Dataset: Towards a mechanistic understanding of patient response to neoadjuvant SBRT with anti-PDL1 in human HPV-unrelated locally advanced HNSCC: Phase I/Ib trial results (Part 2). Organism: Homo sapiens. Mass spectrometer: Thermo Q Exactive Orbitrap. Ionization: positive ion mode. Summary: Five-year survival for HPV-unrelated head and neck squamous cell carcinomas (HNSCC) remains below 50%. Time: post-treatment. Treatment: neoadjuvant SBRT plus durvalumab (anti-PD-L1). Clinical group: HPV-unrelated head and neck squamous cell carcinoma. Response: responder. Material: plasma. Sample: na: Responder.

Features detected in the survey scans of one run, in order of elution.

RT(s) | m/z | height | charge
36 | 142.071 | 1.0e5 | -
36 | 499.882 | 3.6e5 | -
36 | 426.928 | 3.4e5 | -
36 | 170.066 | 3.2e5 | -
36 | 231.065 | 2.8e5 | -
36 | 292.924 | 2.4e5 | -
36 | 218.948 | 2.3e5 | -
36 | 158.012 | 2.2e5 | -
36 | 155.505 | 2.2e5 | -
36 | 158.049 | 2.1e5 | -
36 | 217.951 | 2.0e5 | -
36 | 138.511 | 1.9e5 | -
36 | 243.959 | 1.9e5 | -
36 | 588.813 | 1.6e5 | -
36 | 312.934 | 1.4e5 | -
36 | 212.032 | 1.3e5 | -
36 | 68.982 | 1.2e5 | -
36 | 88.953 | 1.2e5 | -
36 | 284.937 | 3.6e5 | -
36 | 143.011 | 3.3e5 | -
36 | 515.859 | 3.3e5 | -
36 | 186.044 | 3.3e5 | -
36 | 101.528 | 3.2e5 | -
36 | 300.963 | 3.1e5 | -
36 | 93.015 | 3.0e5 | -
36 | 111.549 | 2.8e5 | -
36 | 115.087 | 2.7e5 | -
36 | 236.920 | 2.3e5 | -
36 | 157.028 | 2.3e5 | -
36 | 91.527 | 2.2e5 | -
36 | 175.003 | 2.2e5 | -
36 | 159.024 | 2.2e5 | -
36 | 253.047 | 2.1e5 | -
36 | 126.983 | 2.0e5 | -
36 | 103.532 | 1.9e5 | -
36 | 134.991 | 1.8e5 | -
36 | 92.024 | 1.6e5 | -
36 | 80.016 | 1.6e5 | -
36 | 117.022 | 1.5e5 | -
36 | 269.959 | 1.4e5 | -
36 | 190.002 | 1.4e5 | -
36 | 218.910 | 1.3e5 | -
36 | 203.059 | 1.3e5 | -
36 | 74.975 | 1.2e5 | -
36 | 106.963 | 1.1e5 | -
36 | 116.986 | 1.0e5 | -
36 | 159.149 | 8.5e4 | -
37 | 300.915 | 3.2e5 | -
37 | 434.853 | 3.1e5 | -
37 | 366.866 | 3.0e5 | -
37 | 532.859 | 2.9e5 | -
37 | 106.029 | 2.7e5 | -
37 | 104.532 | 2.4e5 | -
37 | 321.034 | 2.2e5 | -
37 | 278.893 | 2.0e5 | -
37 | 70.511 | 1.3e5 | -
37 | 88.525 | 1.2e5 | -
37 | 538.876 | 3.1e5 | -
37 | 502.840 | 3.1e5 | -
37 | 113.035 | 3.0e5 | -
37 | 894.790 | 2.2e5 | -
37 | 292.914 | 2.2e5 | -
37 | 224.927 | 2.0e5 | -
37 | 674.851 | 1.9e5 | -
37 | 414.868 | 1.6e5 | -
37 | 206.954 | 1.4e5 | -
37 | 804.803 | 1.2e5 | -
37 | 261.961 | 3.8e5 | -
37 | 236.908 | 3.6e5 | -
37 | 476.906 | 3.5e5 | -
37 | 544.893 | 3.2e5 | -
37 | 306.893 | 2.6e5 | -
37 | 320.869 | 2.4e5 | -
37 | 612.881 | 2.1e5 | -
37 | 307.892 | 1.7e5 | -
37 | 456.844 | 1.7e5 | -
37 | 374.881 | 1.3e5 | -
37 | 388.857 | 1.1e5 | -
37 | 239.089 | 9.3e4 | -
37 | 238.906 | 8.4e4 | -
38 | 270.977 | 3.6e5 | -
38 | 848.794 | 3.1e5 | -
38 | 775.828 | 2.2e5 | -
38 | 707.841 | 2.2e5 | -
38 | 665.860 | 2.0e5 | -
38 | 680.868 | 1.8e5 | -
38 | 660.807 | 9.0e4 | -
38 | 752.830 | 3.7e5 | -
38 | 684.843 | 3.4e5 | -
38 | 155.079 | 3.0e5 | -
38 | 313.035 | 2.9e5 | -
38 | 161.128 | 2.8e5 | -
38 | 608.868 | 2.7e5 | -
38 | 173.078 | 1.8e5 | -
38 | 129.052 | 1.5e5 | -
38 | 205.154 | 1.4e5 | -
38 | 193.035 | 1.3e5 | -
38 | 449.010 | 1.2e5 | -
38 | 108.949 | 3.8e5 | -
38 | 176.936 | 3.6e5 | -
38 | 516.873 | 3.2e5 | -
38 | 616.855 | 3.1e5 | -
38 | 726.824 | 3.0e5 | -
38 | 396.871 | 2.8e5 | -
38 | 464.859 | 2.8e5 | -
38 | 820.818 | 2.7e5 | -
38 | 336.015 | 2.7e5 | -
38 | 284.995 | 2.4e5 | -
38 | 788.826 | 2.3e5 | -
38 | 214.057 | 2.2e5 | -
38 | 79.990 | 2.0e5 | -
38 | 306.977 | 1.9e5 | -
38 | 192.074 | 1.8e5 | -
38 | 216.014 | 1.7e5 | -
38 | 268.028 | 1.4e5 | -
38 | 286.951 | 1.2e5 | -
39 | 263.013 | 3.1e5 | -
39 | 197.101 | 2.7e5 | -
39 | 886.763 | 2.7e5 | -
39 | 105.042 | 2.0e5 | -
39 | 201.089 | 2.0e5 | -
39 | 317.115 | 1.8e5 | -
39 | 188.176 | 1.6e5 | -
39 | 82.026 | 9.1e4 | -
39 | 280.092 | 3.1e5 | -
39 | 150.977 | 1.2e5 | -
39 | 155.043 | 2.6e5 | -
39 | 298.052 | 2.0e5 | -
39 | 156.877 | 3.7e5 | -
39 | 220.066 | 3.5e5 | -
39 | 264.972 | 3.4e5 | -
39 | 152.032 | 3.3e5 | -
39 | 436.883 | 3.3e5 | -
39 | 180.904 | 3.2e5 | -
39 | 118.061 | 3.2e5 | -
39 | 308.954 | 3.2e5 | -
39 | 185.960 | 3.1e5 | -
39 | 230.810 | 3.0e5 | -
39 | 133.061 | 2.8e5 | -
39 | 228.813 | 2.4e5 | -
39 | 250.996 | 2.2e5 | -
39 | 189.134 | 1.7e5 | -
39 | 371.103 | 1.6e5 | -
39 | 88.038 | 1.2e5 | -
40 | 94.065 | 3.8e5 | -
40 | 322.963 | 3.6e5 | -
40 | 214.006 | 2.9e5 | -
40 | 429.062 | 2.6e5 | -
40 | 127.039 | 2.1e5 | -
40 | 175.058 | 1.8e5 | -
40 | 399.090 | 1.6e5 | -
40 | 170.042 | 1.6e5 | -
40 | 205.068 | 1.0e5 | -
40 | 79.042 | 3.5e5 | -
40 | 276.119 | 2.9e5 | -
40 | 139.058 | 3.0e5 | -
40 | 434.973 | 1.8e5 | -
41 | 117.068 | 3.6e5 | -
41 | 623.141 | 3.2e5 | -
41 | 141.066 | 3.1e5 | -
41 | 390.991 | 3.0e5 | -
41 | 230.095 | 2.8e5 | -
41 | 711.071 | 2.7e5 | -
41 | 369.009 | 2.5e5 | -
41 | 171.076 | 2.3e5 | -
41 | 179.048 | 2.2e5 | -
41 | 279.055 | 2.2e5 | -
41 | 749.110 | 2.2e5 | -
41 | 479.002 | 2.0e5 | -
41 | 483.130 | 2.0e5 | -
41 | 217.129 | 3.9e5 | -
41 | 200.128 | 3.8e5 | -
41 | 271.089 | 3.6e5 | -
41 | 248.148 | 3.5e5 | -
41 | 143.118 | 3.5e5 | -
41 | 88.039 | 3.4e5 | -
41 | 174.149 | 3.4e5 | -
41 | 134.027 | 3.2e5 | -
41 | 307.112 | 3.2e5 | -
41 | 178.086 | 3.1e5 | -
41 | 119.083 | 3.0e5 | -
41 | 157.097 | 2.9e5 | -
41 | 381.025 | 2.8e5 | -
41 | 267.058 | 2.7e5 | -
41 | 212.103 | 2.7e5 | -
41 | 170.032 | 2.6e5 | -
41 | 529.088 | 2.6e5 | -
41 | 286.932 | 2.5e5 | -
41 | 183.154 | 2.4e5 | -
41 | 176.128 | 2.3e5 | -
41 | 175.108 | 2.3e5 | -
41 | 269.124 | 2.3e5 | -
41 | 290.159 | 2.2e5 | -
41 | 103.050 | 1.8e5 | -
41 | 210.050 | 1.8e5 | -
41 | 181.053 | 1.6e5 | -
41 | 176.066 | 1.4e5 | -
41 | 258.979 | 1.1e5 | -
41 | 273.047 | 9.9e4 | -
41 | 704.044 | 9.9e4 | -
